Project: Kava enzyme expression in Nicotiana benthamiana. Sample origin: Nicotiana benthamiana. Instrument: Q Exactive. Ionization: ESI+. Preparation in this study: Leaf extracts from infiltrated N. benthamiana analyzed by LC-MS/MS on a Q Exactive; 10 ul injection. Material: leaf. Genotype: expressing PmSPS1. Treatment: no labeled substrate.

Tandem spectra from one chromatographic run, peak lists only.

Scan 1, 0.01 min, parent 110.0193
Tall (> 25 %): [87.0039]
Medium (5–25 %): [77.9986 96.0092]
Short (≤ 5 %): [72.9370 90.9475]

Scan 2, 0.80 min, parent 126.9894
Tall (> 25 %): [84.9596]
Medium (5–25 %): [56.9650 75.0097 84.0149 84.0807 85.9630 93.0202 100.0242 102.9702 110.0086]
Short (≤ 5 %): [68.9821 82.0136 83.0130 86.9928 92.0180 103.9737 105.0030]

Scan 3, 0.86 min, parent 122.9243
Tall (> 25 %): [56.9649 79.0177 88.0230]
Medium (5–25 %): [70.0125]
Short (≤ 5 %): [61.0073 97.0283 100.0241]

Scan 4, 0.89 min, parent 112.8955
Tall (> 25 %): [112.8955]
Short (≤ 5 %): [67.0290 70.0652 81.0143 82.0725]

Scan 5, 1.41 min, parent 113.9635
Tall (> 25 %): [71.0290]
Medium (5–25 %): [80.0342]
Short (≤ 5 %): [62.0238 68.0494 72.9370 82.0139 86.0597 90.9477 100.0242]

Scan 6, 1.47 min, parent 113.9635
Tall (> 25 %): [71.0290]
Medium (5–25 %): [80.0342]
Short (≤ 5 %): [62.0238 68.0495 72.9370 86.0599 90.9474 91.0572 100.0240]

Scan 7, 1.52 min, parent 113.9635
Tall (> 25 %): [71.0290]
Medium (5–25 %): [68.0495 80.0343]
Short (≤ 5 %): [62.0238 72.9371 86.0600 90.9475 91.0572 100.0241]

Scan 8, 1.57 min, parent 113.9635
Tall (> 25 %): [71.0290]
Medium (5–25 %): [68.0495 80.0343]
Short (≤ 5 %): [62.0239 72.9370 86.0601 90.9476 91.0573 100.0241]

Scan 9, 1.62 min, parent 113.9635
Tall (> 25 %): [71.0290]
Medium (5–25 %): [68.0494 72.9371 80.0342]
Short (≤ 5 %): [62.0238 72.0805 86.0599 90.9477 91.0573 96.0443 100.0241]

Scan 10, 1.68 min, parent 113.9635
Tall (> 25 %): [71.0290]
Medium (5–25 %): [62.0238 68.0495 72.9371 80.0342]
Short (≤ 5 %): [86.0598 90.9476 91.0572 100.0242]

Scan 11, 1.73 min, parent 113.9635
Tall (> 25 %): [71.0290 80.0342]
Medium (5–25 %): [68.0495 72.9370]
Short (≤ 5 %): [62.0239 86.0599 90.9474 91.0575 100.0244]

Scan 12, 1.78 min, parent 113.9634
Tall (> 25 %): [71.0290 80.0342]
Medium (5–25 %): [68.0494 72.9370]
Short (≤ 5 %): [62.0238 72.0807 86.0597 90.9475 91.0571 96.0441 100.0242]

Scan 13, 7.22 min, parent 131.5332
Tall (> 25 %): [86.0962 88.0040 97.0094]
Medium (5–25 %): [88.0229 115.9638]
Short (≤ 5 %): [56.9649 60.0445 69.0698 78.9986 79.0177 84.0442 85.0475 87.0039 100.0141 106.0146 111.0200 116.9719]

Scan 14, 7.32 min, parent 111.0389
Tall (> 25 %): [88.0041 97.0095]
Medium (5–25 %): [56.9649 60.0445 87.0039 88.0231]

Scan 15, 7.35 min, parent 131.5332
Tall (> 25 %): [88.0040 97.0093]
Medium (5–25 %): [86.0962 111.0200 115.9638]
Short (≤ 5 %): [56.9649 60.0444 78.9986 79.0177 84.0442 85.0475 87.0039 100.0140 106.0145 116.9718]

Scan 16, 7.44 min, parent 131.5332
Tall (> 25 %): [88.0040 97.0093]
Medium (5–25 %): [86.0962 88.0228 111.0200 115.9638]
Short (≤ 5 %): [56.9649 60.0445 69.9932 78.9986 79.0176 84.0442 85.0475 87.0039 100.0141 106.0146 116.9718]

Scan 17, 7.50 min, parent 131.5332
Tall (> 25 %): [88.0041 97.0094]
Medium (5–25 %): [86.0963 115.9638]
Short (≤ 5 %): [56.9649 60.0445 78.9987 79.0177 84.0443 85.0476 87.0040 100.0140 106.0146 111.0200 116.9719]

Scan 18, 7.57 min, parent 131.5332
Tall (> 25 %): [88.0040 97.0094]
Medium (5–25 %): [86.0963 115.9638]
Short (≤ 5 %): [56.9649 60.0445 78.9986 79.0177 84.0442 85.0476 87.0038 100.0140 106.0146 111.0200 116.9718]

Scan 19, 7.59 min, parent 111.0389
Tall (> 25 %): [88.0041 97.0094]
Medium (5–25 %): [56.9650 60.0445 77.0126 87.0039 106.0148]
Short (≤ 5 %): [55.0543 58.0639]

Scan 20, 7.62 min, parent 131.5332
Tall (> 25 %): [88.0040 97.0094]
Medium (5–25 %): [86.0963 111.0200 115.9638]
Short (≤ 5 %): [56.9649 60.0445 78.9986 79.0176 84.0442 85.0475 87.0040 100.0140 106.0146 116.9719]

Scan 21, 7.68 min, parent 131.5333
Tall (> 25 %): [88.0040 97.0094]
Medium (5–25 %): [86.0963 111.0200 115.9639]
Short (≤ 5 %): [56.9649 60.0445 78.9986 79.0177 84.0442 85.0475 87.0039 100.0140 106.0146 116.9719]

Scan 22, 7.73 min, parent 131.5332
Tall (> 25 %): [88.0040 97.0093]
Medium (5–25 %): [86.0962 111.0199 115.9638]
Short (≤ 5 %): [56.9649 60.0444 69.9931 78.9985 79.0176 84.0442 85.0475 87.0038 100.0140 106.0145 116.9718]

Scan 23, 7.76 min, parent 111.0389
Tall (> 25 %): [88.0041 97.0094]
Medium (5–25 %): [56.9650 87.0040 88.0229 99.9946]
Short (≤ 5 %): [60.0443]

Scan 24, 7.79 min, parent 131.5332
Tall (> 25 %): [88.0040 97.0093]
Medium (5–25 %): [86.0962 111.0200 115.9638]
Short (≤ 5 %): [56.9649 60.0444 78.9986 79.0176 84.0442 85.0475 87.0039 100.0141 106.0145 116.9719]

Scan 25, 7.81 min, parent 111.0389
Tall (> 25 %): [88.0041 97.0095]
Medium (5–25 %): [56.9648 83.0489 87.0039 99.0938]
Short (≤ 5 %): [58.0099 63.9021 78.9980]

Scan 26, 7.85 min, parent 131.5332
Tall (> 25 %): [88.0040 97.0093]
Medium (5–25 %): [86.0962 111.0200 115.9638]
Short (≤ 5 %): [56.9649 60.0445 78.9986 79.0177 84.0443 85.0475 87.0039 100.0140 106.0145 116.9718]

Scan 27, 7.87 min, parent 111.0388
Tall (> 25 %): [88.0041 97.0095]
Medium (5–25 %): [56.9649 60.0445 87.0037]
Short (≤ 5 %): [55.0544]

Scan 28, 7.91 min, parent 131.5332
Tall (> 25 %): [88.0040 97.0093]
Medium (5–25 %): [86.0962 115.9638]
Short (≤ 5 %): [56.9649 60.0445 69.9932 78.9986 79.0177 85.0475 87.0039 100.0140 106.0146 111.0200 116.9719]

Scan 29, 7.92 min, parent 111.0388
Tall (> 25 %): [87.0039 88.0041 97.0095]
Medium (5–25 %): [56.9648 77.0125 83.0494 88.0230]

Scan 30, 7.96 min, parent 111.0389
Tall (> 25 %): [88.0041 97.0095]
Medium (5–25 %): [56.9649 83.0491 87.0040]
Short (≤ 5 %): [60.0443 66.0073]
